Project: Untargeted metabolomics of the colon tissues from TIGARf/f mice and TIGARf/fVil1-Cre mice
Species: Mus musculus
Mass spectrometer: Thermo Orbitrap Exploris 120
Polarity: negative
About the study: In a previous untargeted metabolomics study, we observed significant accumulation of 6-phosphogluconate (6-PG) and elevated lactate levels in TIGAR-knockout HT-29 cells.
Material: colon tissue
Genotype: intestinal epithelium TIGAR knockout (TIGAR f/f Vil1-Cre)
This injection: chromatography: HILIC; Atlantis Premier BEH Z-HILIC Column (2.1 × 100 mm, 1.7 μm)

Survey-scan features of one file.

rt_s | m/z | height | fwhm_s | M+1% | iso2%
292 | 141.0170 | 3.7e6 | 13 | - | -
292 | 112.0517 | 3.1e6 | 1 | - | -
292 | 83.0251 | 6.3e5 | 3 | - | -
292 | 146.9660 | 1.3e6 | 2 | - | -
293 | 88.0404 | 2.7e6 | 5 | - | -
293 | 112.0517 | 3.2e6 | 2 | - | -
293 | 131.0350 | 5.0e5 | 3 | - | -
293 | 143.9915 | 3.6e5 | 8 | - | -
293 | 128.0354 | 3.8e5 | 3 | - | -
293 | 146.9660 | 1.4e6 | 1 | - | -
294 | 154.0622 | 8.3e5 | 8 | - | -
294 | 85.0295 | 3.9e5 | 12 | - | -
294 | 134.0473 | 7.2e5 | 3 | - | -
294 | 71.0139 | 5.1e5 | 11 | - | -
295 | 74.0247 | 1.1e6 | 2 | 4 | -
295 | 168.9894 | 8.0e5 | 2 | - | -
295 | 83.0251 | 6.6e5 | 5 | - | -
296 | 337.0778 | 1.1e6 | 3 | 14 | 3
296 | 99.0088 | 7.2e5 | 3 | - | -
296 | 174.0884 | 2.5e6 | 3 | 7 | 1
296 | 259.0660 | 1.1e6 | 3 | 8 | -
296 | 256.0915 | 7.4e5 | 4 | 10 | -
296 | 134.0472 | 6.9e5 | 1 | - | -
296 | 168.9894 | 8.3e5 | 1 | 5 | -
296 | 133.0143 | 4.1e5 | 2 | 7 | -
296 | 130.0874 | 3.5e5 | 4 | - | -
296 | 112.0517 | 3.2e6 | 4 | - | -
296 | 378.1037 | 1.4e6 | 4 | 16 | 2
296 | 128.0354 | 4.0e5 | 5 | - | -
297 | 88.0404 | 2.7e6 | 4 | - | -
297 | 131.0350 | 7.5e5 | 3 | - | -
297 | 400.0792 | 3.7e5 | 4 | 17 | -
297 | 298.0239 | 1.8e6 | 14 | - | -
297 | 74.0248 | 1.1e6 | 2 | - | -
297 | 378.0972 | 2.5e6 | 4 | 16 | 5
298 | 594.0621 | 7.4e5 | 4 | 19 | 6
298 | 134.0472 | 6.8e5 | 1 | - | -
299 | 74.0248 | 1.0e6 | 5 | - | -
299 | 129.0194 | 1.1e6 | 2 | - | -
299 | 134.0473 | 7.5e5 | 1 | - | -
299 | 146.9660 | 1.7e6 | 3 | - | -
300 | 158.0459 | 1.0e6 | 1 | - | -
300 | 152.9958 | 4.3e5 | 1 | - | -
301 | 114.0561 | 2.6e6 | 2 | - | -
301 | 299.0263 | 2.7e6 | 3 | 6 | 2
301 | 133.0143 | 7.6e5 | 3 | - | -
302 | 147.0299 | 1.2e6 | 2 | - | -
302 | 246.0442 | 5.5e5 | 11 | 9 | -
302 | 112.0517 | 3.4e6 | 4 | 6 | -
302 | 129.0193 | 9.5e5 | 1 | - | -
302 | 88.0404 | 2.7e6 | 3 | - | -
302 | 158.0459 | 3.0e6 | 3 | 6 | -
302 | 195.0510 | 1.8e6 | 4 | - | -
302 | 167.0462 | 1.8e6 | 2 | 8 | -
302 | 418.0922 | 9.6e5 | 3 | 17 | 6
302 | 533.0893 | 4.2e5 | 4 | 17 | -
303 | 200.0565 | 3.2e6 | 5 | 8 | -
303 | 688.1242 | 1.2e6 | 4 | 15 | 5
303 | 101.0244 | 9.6e5 | 4 | - | -
303 | 925.1618 | 3.9e5 | 3 | - | -
303 | 140.0118 | 2.9e6 | 4 | - | -
303 | 296.0517 | 1.3e6 | 5 | - | -
303 | 191.0197 | 1.1e6 | 8 | - | -
303 | 429.1041 | 1.0e6 | 2 | 11 | -
303 | 306.0290 | 8.5e5 | 4 | 11 | -
303 | 903.1810 | 4.8e5 | 3 | 23 | -
303 | 704.0982 | 4.7e5 | 4 | 26 | -
303 | 152.9959 | 2.2e6 | 4 | 3 | -
303 | 179.0563 | 1.7e6 | 2 | - | -
303 | 202.0788 | 1.3e6 | 4 | 18 | -
303 | 78.9590 | 1.2e6 | 4 | - | -
303 | 133.0143 | 1.1e6 | 3 | - | -
303 | 467.0601 | 9.9e5 | 4 | 10 | 7
303 | 87.0087 | 8.3e5 | 3 | - | -
303 | 203.0867 | 7.7e5 | 3 | - | -
303 | 666.1430 | 5.3e5 | 3 | - | -
303 | 215.0457 | 4.4e5 | 3 | - | -
303 | 201.0710 | 4.3e5 | 3 | - | -
303 | 313.9739 | 1.1e6 | 3 | 11 | -
303 | 129.0194 | 8.9e5 | 2 | - | -
303 | 134.0472 | 7.7e5 | 4 | - | -
303 | 228.0513 | 6.8e5 | 3 | 14 | -
303 | 270.1096 | 4.3e5 | 3 | 14 | -
304 | 410.5630 | 2.8e6 | 5 | 32 | -
304 | 101.0244 | 1.2e6 | 2 | 5 | -
304 | 74.0247 | 1.1e6 | 5 | - | -
304 | 625.2573 | 8.7e5 | 4 | 25 | -
304 | 822.1340 | 5.4e5 | 4 | - | -
304 | 128.0354 | 4.9e5 | 6 | - | -
304 | 112.0517 | 3.3e6 | 4 | - | -
304 | 88.0404 | 2.7e6 | 2 | - | -
304 | 116.0353 | 3.7e5 | 4 | - | -
304 | 286.0603 | 7.1e5 | 5 | 10 | -
304 | 887.2911 | 5.4e5 | 2 | 39 | 12
304 | 103.0037 | 4.4e5 | 4 | - | -
304 | 324.0936 | 2.4e6 | 4 | 14 | 3
304 | 168.9894 | 9.4e5 | 9 | - | -
304 | 255.0722 | 7.7e5 | 4 | 8 | -
304 | 597.1914 | 4.2e5 | 2 | 28 | -
305 | 88.0404 | 2.5e6 | 1 | - | -
305 | 200.0567 | 1.0e6 | 2 | - | -
305 | 735.2312 | 4.6e5 | 2 | 36 | -
305 | 99.0088 | 4.0e5 | 7 | - | -
306 | 201.0255 | 1.1e6 | 5 | - | -
306 | 445.1308 | 7.5e5 | 3 | 16 | 3
306 | 83.0251 | 7.0e5 | 9 | - | -
306 | 672.2357 | 6.3e5 | 4 | 28 | -
306 | 88.0404 | 2.4e6 | 4 | - | -
306 | 239.1150 | 1.2e6 | 4 | 11 | -
306 | 230.9969 | 5.9e5 | 5 | 9 | 6
306 | 116.9286 | 4.7e5 | 5 | - | -
307 | 141.0170 | 2.9e6 | 4 | - | -
307 | 146.9660 | 2.0e6 | 4 | - | -
307 | 143.9915 | 3.6e5 | 2 | - | -
308 | 87.0088 | 9.5e5 | 3 | - | -
308 | 133.0143 | 5.7e5 | 2 | - | -
308 | 171.0411 | 3.7e5 | 2 | - | -
308 | 200.0564 | 8.8e5 | 1 | - | -
308 | 134.0472 | 6.6e5 | 2 | - | -
308 | 194.9058 | 3.6e5 | 5 | - | -
309 | 611.2417 | 1.6e6 | 2 | 25 | 6
309 | 78.9590 | 1.1e6 | 1 | - | -
309 | 350.0398 | 7.7e5 | 3 | 14 | 26
309 | 268.0860 | 5.2e5 | 4 | - | -
309 | 160.0073 | 5.2e5 | 1 | - | -
309 | 366.0138 | 4.1e5 | 3 | - | -
309 | 171.0411 | 1.1e6 | 4 | - | -
309 | 168.9893 | 9.7e5 | 8 | - | -
309 | 203.0865 | 5.1e5 | 1 | - | -
309 | 679.1060 | 5.1e5 | 3 | 24 | -
309 | 334.0715 | 3.5e6 | 2 | 11 | 8
309 | 191.0197 | 3.3e6 | 1 | - | -
309 | 112.0517 | 3.1e6 | 4 | - | -
309 | 128.0353 | 1.4e6 | 1 | - | -
309 | 200.0564 | 1.3e6 | 5 | - | -
309 | 100.0404 | 9.4e5 | 2 | - | -
309 | 369.0781 | 3.8e5 | 2 | - | -
310 | 225.0616 | 2.5e6 | 5 | 10 | -
310 | 111.0088 | 2.2e6 | 1 | - | -
310 | 384.9710 | 7.4e5 | 64 | - | -
310 | 291.0375 | 6.1e5 | 7 | - | -
310 | 71.0139 | 4.5e5 | 6 | - | -
310 | 144.0302 | 4.2e5 | 2 | - | -
310 | 657.1245 | 1.4e6 | 4 | 23 | -
310 | 673.0985 | 5.8e5 | 4 | - | -
310 | 110.9853 | 2.6e6 | 1 | - | -
310 | 325.9909 | 6.2e5 | 4 | - | -
310 | 653.1392 | 5.4e5 | 2 | 25 | -
310 | 637.1367 | 4.6e5 | 4 | - | -
311 | 613.1601 | 1.1e6 | 2 | 28 | -
311 | 651.1162 | 1.0e6 | 4 | - | -
311 | 136.0074 | 6.3e5 | 2 | - | -
311 | 307.0745 | 2.7e6 | 3 | - | -
311 | 346.0551 | 1.7e6 | 3 | 12 | -
311 | 344.0317 | 1.4e6 | 5 | - | -
311 | 210.0884 | 1.3e6 | 3 | 14 | -
311 | 74.0247 | 1.0e6 | 15 | - | -
311 | 406.0013 | 1.0e6 | 4 | - | -
311 | 134.0472 | 7.9e5 | 5 | - | -
311 | 76.5195 | 7.0e5 | 3 | - | -
311 | 163.0183 | 6.4e5 | 3 | - | -
311 | 335.0649 | 4.6e5 | 3 | - | -
311 | 228.0990 | 4.2e5 | 3 | - | -
311 | 197.0568 | 3.9e5 | 3 | - | -
311 | 124.0074 | 3.9e5 | 5 | - | -
311 | 574.1556 | 3.8e5 | 3 | - | -
311 | 128.0353 | 2.5e6 | 4 | - | -
311 | 87.0087 | 2.5e6 | 3 | 5 | -
311 | 202.0788 | 2.4e6 | 4 | 15 | -
311 | 143.0462 | 2.1e6 | 3 | 7 | -
311 | 160.0074 | 2.1e6 | 3 | 8 | 4
311 | 177.0339 | 1.7e6 | 3 | 8 | -
311 | 203.0866 | 1.4e6 | 4 | - | -
311 | 201.0710 | 7.3e5 | 4 | 19 | 23
311 | 460.0250 | 4.2e5 | 3 | - | -
311 | 116.0717 | 3.9e5 | 9 | - | -
312 | 111.0088 | 2.5e6 | 2 | - | -
312 | 129.0194 | 1.3e6 | 5 | - | -
312 | 179.0462 | 8.1e5 | 3 | - | -
312 | 130.0874 | 4.4e5 | 20 | - | -
312 | 188.9626 | 3.6e5 | 3 | - | -
312 | 196.8948 | 1.8e6 | 2 | - | -
312 | 179.0561 | 1.7e6 | 8 | - | -
312 | 282.9445 | 4.2e5 | 3 | - | -
312 | 178.8843 | 4.1e5 | 2 | - | -
313 | 210.9105 | 7.4e5 | 3 | - | -
313 | 440.0506 | 5.6e5 | 2 | - | -
313 | 264.9340 | 4.7e5 | 2 | - | -
313 | 686.0995 | 4.8e5 | 3 | - | -
313 | 112.0517 | 3.1e6 | 8 | - | -
313 | 161.0455 | 2.3e6 | 2 | - | -
313 | 99.0452 | 5.9e5 | 3 | - | -
313 | 462.0327 | 4.5e5 | 3 | - | -
314 | 141.0170 | 2.1e6 | 4 | - | -
314 | 321.1303 | 1.9e6 | 4 | 13 | -
314 | 88.0404 | 2.4e6 | 3 | - | -
314 | 340.0580 | 4.3e5 | 3 | 23 | -
314 | 969.1850 | 4.3e5 | 4 | - | -
314 | 796.0764 | 4.0e5 | 3 | 30 | -
314 | 133.0143 | 1.8e6 | 6 | - | -
314 | 307.1147 | 1.3e6 | 3 | 14 | -
315 | 744.1053 | 3.8e5 | 3 | 39 | -
315 | 562.0358 | 8.3e5 | 3 | 28 | -
315 | 165.0404 | 8.0e5 | 6 | - | -
315 | 192.0231 | 5.8e5 | 6 | - | -
315 | 418.0014 | 1.3e6 | 2 | 14 | 7
315 | 774.0942 | 8.7e5 | 3 | 25 | -
315 | 174.0230 | 6.8e5 | 3 | - | -
315 | 364.0814 | 4.8e5 | 3 | - | -
315 | 147.0492 | 1.8e6 | 1 | - | -
315 | 684.0837 | 8.6e5 | 2 | 21 | -
315 | 319.0744 | 5.8e5 | 3 | - | -
316 | 87.0087 | 2.4e6 | 3 | - | -
316 | 133.0143 | 2.1e6 | 4 | - | -
316 | 853.1189 | 5.2e5 | 3 | - | -
316 | 188.9626 | 3.8e5 | 2 | - | -
316 | 88.0404 | 3.5e6 | 2 | - | -
316 | 225.0616 | 2.9e6 | 3 | - | -
316 | 241.0024 | 2.0e6 | 4 | - | -
316 | 304.0787 | 1.7e6 | 5 | 12 | -
316 | 71.0138 | 1.1e6 | 1 | - | -
316 | 280.0496 | 1.1e6 | 2 | - | -
316 | 335.0749 | 9.3e5 | 2 | - | -
316 | 173.0091 | 7.9e5 | 12 | - | -
316 | 232.0827 | 5.9e5 | 3 | - | -
316 | 114.0561 | 5.9e5 | 35 | - | -
316 | 195.0510 | 2.0e6 | 3 | 8 | -
316 | 101.0244 | 1.2e6 | 12 | - | -
316 | 231.0986 | 1.0e6 | 2 | - | -
316 | 425.0803 | 8.7e5 | 2 | - | -
316 | 413.0802 | 8.1e5 | 3 | - | -
316 | 245.9711 | 6.7e5 | 4 | - | -
316 | 96.9696 | 6.7e5 | 2 | - | -
316 | 99.0088 | 6.4e5 | 7 | - | -
316 | 103.0037 | 5.7e5 | 3 | - | -
316 | 351.0564 | 4.8e5 | 1 | - | -
316 | 270.0290 | 4.2e5 | 2 | - | -
316 | 129.0194 | 2.3e6 | 7 | - | -
316 | 298.0238 | 2.1e6 | 4 | - | -
316 | 183.9706 | 2.0e6 | 2 | - | -
316 | 73.5673 | 1.1e6 | 3 | - | -
316 | 432.5761 | 6.5e5 | 5 | - | -
316 | 847.1106 | 6.2e5 | 2 | 26 | -
316 | 255.0722 | 3.7e5 | 4 | - | -
317 | 403.5551 | 2.7e6 | 6 | - | -
317 | 147.0299 | 2.6e6 | 7 | - | -
317 | 831.1373 | 2.4e6 | 3 | - | -
317 | 168.0278 | 2.2e6 | 3 | - | -
317 | 165.0404 | 1.9e6 | 6 | - | -
317 | 650.2148 | 1.4e6 | 2 | 29 | -
317 | 993.6559 | 1.2e6 | 2 | 74 | -
317 | 253.0500 | 1.2e6 | 3 | - | -
317 | 85.0295 | 1.0e6 | 6 | - | -
317 | 687.1068 | 1.0e6 | 3 | 33 | -
317 | 165.9602 | 5.7e5 | 4 | - | -
317 | 194.9969 | 4.8e5 | 3 | - | -
317 | 592.1217 | 3.9e5 | 1 | - | -
317 | 119.0350 | 3.9e5 | 3 | - | -
317 | 396.0600 | 3.5e5 | 3 | - | -
317 | 580.1219 | 1.8e6 | 4 | - | -
317 | 100.0404 | 6.1e5 | 8 | - | -
317 | 246.9918 | 5.6e5 | 3 | - | -
317 | 83.0138 | 4.8e5 | 5 | - | -
317 | 866.1599 | 4.7e5 | 3 | - | -
317 | 84.0455 | 4.4e5 | 3 | - | -
317 | 147.0430 | 1.6e6 | 3 | - | -
317 | 218.0670 | 3.5e6 | 4 | 11 | -
317 | 378.0430 | 1.2e6 | 4 | - | -
317 | 664.1064 | 1.0e6 | 4 | 36 | -
317 | 404.0568 | 9.8e5 | 5 | - | -
317 | 832.1403 | 7.8e5 | 3 | - | -
317 | 578.1240 | 4.2e5 | 4 | - | -
318 | 808.1183 | 2.4e6 | 4 | 37 | 8
318 | 134.0473 | 1.1e6 | 7 | - | -
318 | 936.1471 | 9.9e5 | 3 | - | -
318 | 795.1391 | 7.9e5 | 2 | - | -
318 | 581.1252 | 4.9e5 | 2 | - | -
318 | 262.0392 | 8.7e5 | 4 | - | -
318 | 331.0550 | 7.3e5 | 3 | - | -
318 | 337.0631 | 6.6e5 | 4 | - | -
318 | 330.0766 | 5.8e5 | 5 | - | -
318 | 678.8209 | 5.1e5 | 1 | - | -
318 | 129.0324 | 4.7e5 | 3 | - | -
318 | 105.0191 | 4.2e5 | 3 | - | -
318 | 204.0513 | 8.5e5 | 3 | - | -
319 | 201.0710 | 1.7e6 | 4 | - | -
319 | 442.0729 | 1.5e6 | 2 | 17 | -
319 | 110.9853 | 8.7e5 | 4 | - | -
319 | 306.0289 | 7.8e5 | 4 | - | -
319 | 777.2069 | 7.2e5 | 5 | - | -
319 | 464.0548 | 6.7e5 | 2 | - | -
319 | 958.1285 | 6.0e5 | 2 | - | -
319 | 78.9582 | 5.5e5 | 3 | - | -
319 | 796.1423 | 3.9e5 | 2 | - | -
319 | 241.0119 | 9.8e5 | 4 | - | -
319 | 89.0374 | 5.2e5 | 2 | - | -
319 | 118.9986 | 4.5e5 | 6 | - | -
319 | 273.3442 | 3.7e5 | 4 | - | -
319 | 203.0866 | 3.6e6 | 4 | - | -
319 | 214.0721 | 9.9e5 | 4 | - | -
319 | 817.1213 | 5.5e5 | 2 | - | -
319 | 323.0474 | 5.5e5 | 3 | - | -
319 | 541.1172 | 5.3e5 | 4 | - | -
319 | 351.0149 | 4.6e5 | 4 | - | -
319 | 133.0273 | 1.3e6 | 3 | - | -
320 | 569.0654 | 1.9e6 | 2 | - | -
320 | 72.0091 | 9.6e5 | 2 | - | -
320 | 444.0311 | 5.7e5 | 3 | - | -
320 | 724.0846 | 5.7e5 | 2 | - | -
320 | 543.1333 | 4.1e5 | 2 | - | -
320 | 865.0926 | 3.8e5 | 2 | - | -
320 | 428.0572 | 3.4e6 | 3 | 15 | -
320 | 134.0345 | 2.7e6 | 3 | - | -
320 | 585.0392 | 4.3e5 | 2 | - | -
320 | 207.0146 | 4.1e5 | 2 | - | -
320 | 746.0668 | 3.8e5 | 2 | - | -
320 | 269.0878 | 1.2e6 | 2 | - | -
320 | 362.0407 | 1.0e6 | 2 | - | -
320 | 450.0390 | 6.4e5 | 2 | - | -
320 | 259.0130 | 5.6e5 | 2 | - | -
320 | 321.9853 | 4.6e5 | 2 | - | -
320 | 678.8207 | 4.2e5 | 2 | - | -
320 | 280.0132 | 3.8e5 | 4 | - | -
320 | 583.0771 | 3.7e5 | 2 | - | -
320 | 105.0193 | 2.2e6 | 2 | - | -
320 | 193.0353 | 1.7e6 | 4 | - | -
320 | 163.0248 | 1.4e6 | 3 | - | -
320 | 115.9207 | 8.2e5 | 2 | - | -
320 | 143.9758 | 7.0e5 | 3 | - | -
320 | 159.0299 | 6.5e5 | 3 | - | -
320 | 175.0248 | 6.2e5 | 9 | - | -
320 | 466.0134 | 5.2e5 | 1 | - | -
320 | 70.0298 | 5.1e5 | 3 | - | -
320 | 113.0245 | 4.4e5 | 5 | - | -
320 | 605.0591 | 4.2e5 | 2 | - | -
321 | 307.1147 | 3.8e6 | 2 | 12 | -
321 | 100.9336 | 1.1e6 | 7 | - | -
321 | 125.9653 | 9.0e5 | 2 | - | -
321 | 303.0236 | 5.7e5 | 2 | - | -
321 | 272.0446 | 5.3e5 | 3 | - | -
321 | 636.1991 | 5.3e5 | 7 | 34 | -
321 | 231.9554 | 4.0e5 | 2 | - | -
321 | 309.0317 | 1.0e6 | 3 | 8 | -
321 | 331.0136 | 8.9e5 | 2 | - | -
321 | 231.0623 | 1.5e6 | 3 | 10 | 4
321 | 346.9868 | 4.9e5 | 2 | - | -
321 | 272.0542 | 4.3e5 | 3 | - | -
321 | 72.9931 | 4.1e5 | 6 | - | -
321 | 130.0874 | 3.8e5 | 3 | - | -
322 | 133.0336 | 3.7e6 | 1 | - | -
322 | 154.0122 | 4.3e5 | 4 | - | -
322 | 448.1029 | 4.1e5 | 3 | - | -
322 | 98.0247 | 4.0e5 | 10 | - | -
322 | 328.0585 | 3.6e5 | 4 | - | -
322 | 112.0517 | 2.8e6 | 4 | - | -
322 | 261.0728 | 1.6e6 | 3 | 12 | -
322 | 83.0251 | 6.3e5 | 3 | - | -
322 | 274.1045 | 6.2e5 | 4 | 11 | -
322 | 280.1038 | 4.5e5 | 3 | - | -
322 | 478.0477 | 4.8e5 | 3 | 15 | -
323 | 225.0993 | 1.6e6 | 4 | - | -
323 | 217.0078 | 8.5e5 | 3 | - | -
323 | 200.0565 | 2.0e6 | 4 | 8 | -
323 | 134.8947 | 4.6e5 | 5 | - | -
323 | 194.9058 | 6.6e5 | 4 | - | -
323 | 345.0099 | 5.6e5 | 3 | 11 | -
323 | 129.0194 | 5.6e5 | 3 | - | -
324 | 296.0082 | 1.8e6 | 9 | - | -
324 | 377.1131 | 1.2e6 | 3 | 16 | 3
325 | 83.0251 | 6.2e5 | 4 | - | -
325 | 194.9059 | 5.9e5 | 5 | - | -
325 | 357.1033 | 4.4e5 | 5 | 15 | -
325 | 341.1083 | 3.6e5 | 4 | 12 | -
325 | 566.1575 | 1.7e6 | 3 | 19 | 5
325 | 161.0455 | 4.9e5 | 6 | - | -
325 | 278.0130 | 3.9e5 | 3 | - | -
325 | 224.0234 | 8.0e5 | 4 | 9 | 5
326 | 124.0074 | 1.0e6 | 4 | - | -
326 | 261.0163 | 4.2e5 | 3 | - | -
326 | 334.1257 | 3.7e6 | 4 | 13 | 2
326 | 146.9660 | 1.2e6 | 5 | - | -
326 | 239.0344 | 1.1e6 | 3 | 8 | 5
326 | 160.0615 | 8.1e5 | 1 | - | -
326 | 316.1151 | 5.4e5 | 4 | 16 | -
326 | 304.1151 | 3.7e5 | 3 | 12 | -
327 | 141.0170 | 2.0e6 | 8 | - | -
327 | 170.0459 | 7.2e5 | 3 | 8 | -
327 | 201.0255 | 8.8e5 | 8 | - | -
327 | 134.8947 | 4.1e5 | 4 | - | -
328 | 175.0441 | 2.4e6 | 1 | - | -
328 | 146.0459 | 9.8e5 | 5 | - | -
328 | 182.0435 | 1.0e6 | 3 | 7 | -
328 | 78.9590 | 5.9e5 | 6 | - | -
328 | 351.1192 | 4.2e5 | 3 | 23 | -
328 | 175.0441 | 3.4e6 | 1 | - | -
328 | 259.0184 | 9.4e5 | 2 | 7 | -
328 | 142.0510 | 8.4e5 | 3 | 8 | -
328 | 116.0717 | 5.7e5 | 6 | 7 | -
329 | 156.0303 | 2.9e6 | 2 | 8 | -
329 | 337.0777 | 1.1e6 | 3 | 15 | -
